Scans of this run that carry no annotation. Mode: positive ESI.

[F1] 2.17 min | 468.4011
| m/z | rel. int. |
|---|---|
| 133.082 | 5 |
| 263.238 | 8 |
| 283.174 | 13 |
| 289.265 | 6 |
| 313.245 | 4 |
| 391.357 | 25 |
| 397.349 | 14 |
| 405.374 | 22 |
| 413.357 | 4 |
| 415.361 | 100 |
| 433.367 | 88 |
| 450.371 | 7 |
| 451.379 | 50 |
| 468.399 | 86 |

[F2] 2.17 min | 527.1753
| m/z | rel. int. |
|---|---|
| 184.078 | 3 |
| 185.077 | 3 |
| 186.077 | 2 |
| 321.040 | 2 |
| 327.209 | 2 |
| 328.205 | 4 |
| 398.079 | 2 |
| 454.131 | 9 |
| 457.148 | 4 |
| 471.110 | 5 |
| 509.191 | 2 |
| 509.281 | 3 |
| 510.189 | 55 |
| 527.172 | 100 |

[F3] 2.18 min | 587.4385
| m/z | rel. int. |
|---|---|
| 279.238 | 29 |
| 281.249 | 39 |
| 282.254 | 89 |
| 317.267 | 76 |
| 318.278 | 53 |
| 331.052 | 34 |
| 527.315 | 30 |
| 534.452 | 74 |
| 534.473 | 32 |
| 552.465 | 69 |
| 552.485 | 43 |
| 569.388 | 36 |
| 570.396 | 31 |
| 570.489 | 100 |

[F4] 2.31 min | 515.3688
| m/z | rel. int. |
|---|---|
| 247.166 | 12 |
| 263.161 | 1 |
| 265.177 | 17 |
| 273.181 | 12 |
| 291.195 | 6 |
| 411.173 | 2 |
| 434.412 | 1 |
| 444.395 | 2 |
| 452.420 | 2 |
| 462.392 | 1 |
| 462.415 | 1 |
| 480.409 | 1 |
| 498.425 | 2 |
| 515.369 | 100 |

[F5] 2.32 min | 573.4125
| m/z | rel. int. |
|---|---|
| 261.044 | 16 |
| 279.235 | 16 |
| 317.183 | 9 |
| 453.185 | 100 |
| 513.272 | 7 |
| 513.304 | 14 |
| 513.328 | 38 |
| 514.287 | 10 |
| 519.429 | 8 |
| 537.431 | 22 |
| 541.388 | 11 |
| 554.339 | 10 |
| 555.441 | 99 |
| 571.602 | 8 |

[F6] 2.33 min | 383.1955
| m/z | rel. int. |
|---|---|
| 83.050 | 4 |
| 119.084 | 6 |
| 147.077 | 2 |
| 147.114 | 4 |
| 195.039 | 2 |
| 215.078 | 1 |
| 267.121 | 2 |
| 283.145 | 5 |
| 301.140 | 42 |
| 301.213 | 9 |
| 323.189 | 6 |
| 323.224 | 2 |
| 365.322 | 5 |
| 383.200 | 100 |

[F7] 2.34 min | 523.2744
| m/z | rel. int. |
|---|---|
| 59.063 | 12 |
| 184.073 | 8 |
| 279.233 | 4 |
| 331.153 | 6 |
| 343.275 | 3 |
| 403.207 | 3 |
| 463.255 | 3 |
| 463.302 | 8 |
| 469.407 | 12 |
| 505.339 | 3 |
| 505.367 | 7 |
| 505.425 | 39 |
| 521.612 | 4 |
| 523.269 | 100 |

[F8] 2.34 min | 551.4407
| m/z | rel. int. |
|---|---|
| 59.063 | 10 |
| 119.087 | 11 |
| 133.067 | 5 |
| 184.073 | 7 |
| 185.075 | 7 |
| 237.164 | 4 |
| 238.163 | 8 |
| 295.195 | 5 |
| 491.165 | 9 |
| 491.234 | 9 |
| 533.455 | 27 |
| 533.485 | 6 |
| 534.291 | 53 |
| 551.445 | 100 |

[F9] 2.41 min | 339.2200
| m/z | rel. int. |
|---|---|
| 59.064 | 4 |
| 185.011 | 3 |
| 219.020 | 4 |
| 307.267 | 3 |
| 321.211 | 100 |
| 321.286 | 5 |

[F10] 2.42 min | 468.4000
| m/z | rel. int. |
|---|---|
| 263.233 | 7 |
| 283.174 | 7 |
| 307.234 | 7 |
| 307.260 | 5 |
| 387.359 | 6 |
| 389.350 | 5 |
| 391.355 | 14 |
| 397.340 | 13 |
| 397.360 | 6 |
| 405.373 | 48 |
| 415.357 | 91 |
| 433.368 | 100 |
| 451.376 | 51 |
| 468.405 | 63 |

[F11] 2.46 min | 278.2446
| m/z | rel. int. |
|---|---|
| 89.067 | 4 |
| 97.064 | 6 |
| 98.976 | 15 |
| 115.076 | 7 |
| 149.024 | 58 |
| 158.011 | 21 |
| 205.083 | 19 |
| 218.038 | 6 |
| 218.067 | 3 |
| 225.186 | 3 |
| 243.125 | 9 |
| 261.132 | 10 |
| 261.243 | 3 |
| 278.247 | 100 |

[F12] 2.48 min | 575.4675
| m/z | rel. int. |
|---|---|
| 149.022 | 5 |
| 205.083 | 4 |
| 206.089 | 3 |
| 279.157 | 7 |
| 279.168 | 3 |
| 280.164 | 11 |
| 417.374 | 2 |
| 461.361 | 4 |
| 475.379 | 2 |
| 521.421 | 3 |
| 539.443 | 3 |
| 543.405 | 2 |
| 557.459 | 30 |
| 575.466 | 100 |

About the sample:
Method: reversed-phase LC-MS positive mode QTOF
Run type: pooled QC
Data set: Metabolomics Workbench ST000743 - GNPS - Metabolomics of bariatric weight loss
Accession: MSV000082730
